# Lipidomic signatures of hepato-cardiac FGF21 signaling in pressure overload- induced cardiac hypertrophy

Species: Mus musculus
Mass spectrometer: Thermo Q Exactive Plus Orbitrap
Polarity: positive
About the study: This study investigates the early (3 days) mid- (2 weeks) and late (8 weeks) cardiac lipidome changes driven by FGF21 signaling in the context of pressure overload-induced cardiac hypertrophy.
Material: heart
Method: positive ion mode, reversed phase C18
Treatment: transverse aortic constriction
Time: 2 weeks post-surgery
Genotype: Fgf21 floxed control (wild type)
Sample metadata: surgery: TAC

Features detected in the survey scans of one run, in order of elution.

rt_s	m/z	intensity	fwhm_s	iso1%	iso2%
791	777.563	8.3e4	21	-	-
791	628.499	8.0e4	10	-	-
791	448.326	7.9e4	63	-	-
791	428.300	7.1e4	19	-	-
793	810.600	1.3e6	22	45	20
793	826.571	8.1e5	10	57	-
793	782.570	4.1e5	34	53	-
793	822.635	2.8e5	10	-	-
793	784.586	2.7e5	26	46	-
793	496.420	1.4e5	24	-	-
793	396.456	1.1e5	27	-	-
793	284.331	1.0e5	109	-	-
793	820.583	8.3e4	16	-	-
793	472.436	8.3e4	22	-	-
793	503.319	8.1e4	34	-	-
793	400.378	7.8e4	24	-	-
795	866.663	1.0e6	21	47	16
795	612.592	7.2e5	8	-	-
795	821.649	7.2e5	12	48	-
795	770.604	1.6e5	8	-	-
795	582.593	7.8e4	25	-	-
795	436.342	7.0e4	80	-	-
795	474.306	6.8e4	72	-	-
797	368.424	7.4e5	106	-	-
797	734.570	6.5e5	25	46	14
797	341.304	3.9e5	8	-	-
797	792.554	3.5e5	26	-	-
797	852.647	2.9e5	26	55	-
797	878.663	1.6e5	10	63	-
797	392.264	1.0e5	82	-	-
797	836.543	1.0e5	42	-	-
797	501.408	9.2e4	25	-	-
797	227.211	9.1e4	297	-	-
797	282.279	8.9e4	23	-	-
797	487.392	8.3e4	18	-	-
797	459.475	8.3e4	18	-	-
797	460.290	7.5e4	82	-	-
797	504.353	7.4e4	79	-	-
797	474.342	7.1e4	47	-	-
797	597.613	7.0e4	12	-	-
